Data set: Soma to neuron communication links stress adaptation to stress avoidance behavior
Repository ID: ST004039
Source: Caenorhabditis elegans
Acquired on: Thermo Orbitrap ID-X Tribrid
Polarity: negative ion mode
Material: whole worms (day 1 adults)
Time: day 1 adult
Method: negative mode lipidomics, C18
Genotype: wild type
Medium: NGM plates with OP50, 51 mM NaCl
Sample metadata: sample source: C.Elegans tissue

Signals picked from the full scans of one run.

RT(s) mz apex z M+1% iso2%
573 791.486 1.5e5 1 53 -
573 442.390 1.2e5 - - -
573 740.523 1.1e5 1 50 -
573 864.618 1.0e5 - - -
573 497.348 5.6e4 - - -
575 648.461 3.8e5 1 42 -
575 366.337 1.5e5 - - -
575 784.512 6.1e4 - - -
575 605.318 4.6e4 - - -
576 772.512 3.6e5 1 41 -
576 467.374 6.6e4 - - -
576 477.307 4.7e4 - - -
576 492.253 4.6e4 - - -
578 734.497 7.4e4 1 57 -
578 389.290 4.8e4 - - -
579 761.580 2.2e5 1 49 -
579 425.327 9.4e4 - - -
579 404.200 5.7e4 - - -
581 792.518 2.8e5 1 45 -
581 643.515 2.1e5 1 35 -
581 760.512 2.0e5 1 53 -
581 788.544 5.4e4 - - -
581 429.322 4.7e4 - - -
581 490.273 4.7e4 - - -
582 764.544 4.0e5 1 50 13
582 739.539 3.5e5 - - -
582 884.562 1.1e5 - - -
582 934.578 9.1e4 1 61 -
582 573.291 5.1e4 - - -
584 479.249 4.4e4 - - -
587 806.533 8.1e4 - - -
587 491.213 5.2e4 - - -
589 752.523 2.7e5 1 53 -
589 764.523 2.4e5 1 63 -
589 755.486 1.2e5 1 41 -
589 305.124 5.6e4 - - -
589 281.176 4.7e4 - - -
590 922.578 1.9e5 1 49 -
590 878.590 1.6e5 1 58 -
590 270.215 4.4e4 - - -
592 772.513 2.2e5 - - -
592 390.185 7.6e4 - - -
592 742.538 6.9e4 - - -
592 876.575 6.2e4 - - -
592 794.497 4.6e4 - - -
593 747.496 1.6e5 - - -
593 420.232 5.9e4 - - -
593 563.271 4.4e4 - - -
595 643.515 1.9e5 - - -
595 972.593 1.3e5 1 61 -
595 700.323 1.2e5 - - -
595 309.171 9.0e4 - - -
595 872.541 8.6e4 - - -
595 740.523 7.8e4 - - -
595 389.254 5.1e4 - - -
595 337.236 4.8e4 - - -
595 258.143 4.4e4 - - -
595 389.145 4.4e4 - - -
596 828.575 3.6e5 1 45 -
596 739.479 1.1e5 - - -
596 792.518 6.1e4 - - -
596 589.286 5.1e4 - - -
596 573.291 4.8e4 - - -
596 395.192 4.7e4 - - -
598 790.560 2.6e5 1 38 -
598 788.523 1.9e5 1 57 -
598 897.547 9.6e4 - - -
598 404.200 5.6e4 - - -
598 365.267 5.5e4 - - -
599 796.549 4.9e4 - - -
599 517.229 4.8e4 - - -
602 766.538 3.1e5 1 51 -
602 818.494 2.1e5 1 38 -
602 761.580 1.3e5 1 46 -
602 810.528 1.3e5 - - -
602 501.270 9.7e4 - - -
602 535.312 7.2e4 - - -
602 455.301 6.3e4 - - -
602 457.317 5.8e4 - - -
602 314.010 5.6e4 - - -
602 573.328 5.2e4 - - -
602 416.200 5.1e4 - - -
602 311.113 5.1e4 - - -
604 1480.038 9.8e4 - - -
604 884.562 8.7e4 - - -
604 848.543 6.6e4 - - -
604 345.119 4.9e4 - - -
605 403.197 2.1e5 - - -
605 756.518 2.0e5 1 44 -
605 429.213 1.6e5 - - -
605 733.502 1.2e5 - - -
605 517.302 1.1e5 - - -
605 343.249 8.9e4 - - -
605 776.523 5.9e4 - - -
605 411.202 5.7e4 - - -
605 301.093 5.2e4 - - -
607 728.523 2.8e5 1 64 -
607 778.538 2.7e5 1 35 -
607 789.609 1.2e5 - - -
607 621.305 8.4e4 - - -
607 569.297 8.2e4 - - -
607 559.348 7.8e4 - - -
607 471.332 6.4e4 - - -
607 439.379 5.8e4 - - -
607 439.306 4.4e4 - - -
608 759.517 1.7e5 - - -
608 711.496 9.9e4 - - -
608 397.223 8.4e4 - - -
608 462.242 6.3e4 - - -
608 437.203 5.4e4 - - -
608 557.297 4.5e4 - - -
610 844.510 2.7e5 1 48 -
610 585.359 1.9e5 - - -
610 1348.843 1.9e5 1 93 67
610 589.323 1.5e5 - - -
610 731.386 1.5e5 1 54 -
610 667.332 9.3e4 - - -
610 289.093 8.1e4 - - -
610 302.169 7.5e4 - - -
610 281.103 7.4e4 - - -
610 699.321 7.4e4 - - -
610 529.265 7.3e4 - - -
610 274.101 7.1e4 - - -
610 441.213 7.0e4 - - -
610 353.306 6.6e4 - - -
610 387.275 6.3e4 - - -
610 497.384 5.5e4 - - -
610 474.286 5.3e4 - - -
610 577.286 4.5e4 - - -
611 798.528 1.0e5 - - -
611 692.323 9.8e4 - - -
611 545.297 8.6e4 - - -
611 661.344 7.4e4 - - -
611 340.293 6.9e4 - - -
611 793.607 6.7e4 - - -
611 745.401 6.1e4 - - -
611 469.353 5.8e4 - - -
611 402.221 5.7e4 - - -
611 373.259 5.2e4 - - -
611 404.200 4.8e4 - - -
611 527.286 4.4e4 - - -
613 385.296 7.8e4 - - -
613 353.160 6.9e4 - - -
613 284.122 4.9e4 - - -
614 779.486 1.3e5 1 51 -
614 934.577 1.3e5 1 47 -
614 724.514 1.3e5 1 36 -
614 369.264 9.0e4 - - -
614 825.547 6.4e4 - - -
614 410.364 5.4e4 - - -
614 393.213 4.5e4 - - -
614 381.301 4.4e4 - - -
616 838.559 9.6e4 - - -
616 722.464 9.5e4 - - -
616 702.474 7.2e4 - - -
616 441.285 7.1e4 - - -
616 453.358 5.6e4 - - -
616 545.333 4.9e4 - - -
617 861.548 2.2e5 1 44 -
617 705.473 1.4e5 - - -
617 740.514 9.5e4 - - -
617 520.284 5.1e4 - - -
619 790.559 3.8e5 - - -
619 816.554 1.4e5 - - -
619 836.543 7.1e4 - - -
619 910.578 7.0e4 1 66 -
621 897.548 1.8e5 1 48 -
621 808.512 1.2e5 1 49 -
621 385.223 1.0e5 - - -
621 485.275 6.8e4 - - -
621 781.502 6.8e4 - - -
621 465.234 4.8e4 - - -
621 448.226 4.7e4 - - -
621 411.275 4.6e4 - - -
621 260.158 4.4e4 - - -
622 748.512 9.6e4 - - -
622 483.332 6.3e4 - - -
622 267.160 5.3e4 - - -
622 270.215 4.7e4 - - -
624 724.491 2.6e5 1 41 -
624 549.525 4.6e4 - - -
624 589.286 4.6e4 - - -
625 297.047 1.2e5 - - -
625 314.077 8.3e4 - - -
625 791.590 7.3e4 - - -
625 869.563 5.5e4 - - -
627 700.324 2.7e5 - - -
627 948.593 2.6e5 1 82 20
627 290.132 4.9e4 - - -
627 499.327 4.4e4 - - -
628 760.512 2.1e5 1 51 -
628 849.620 1.6e5 - - -
628 643.552 5.3e4 - - -
628 577.323 4.5e4 - - -
630 787.630 2.7e5 1 49 -
630 728.523 1.3e5 1 47 -
630 260.122 1.0e5 - - -
631 598.305 1.9e5 1 34 -
631 701.326 7.4e4 - - -
631 339.217 5.2e4 - - -
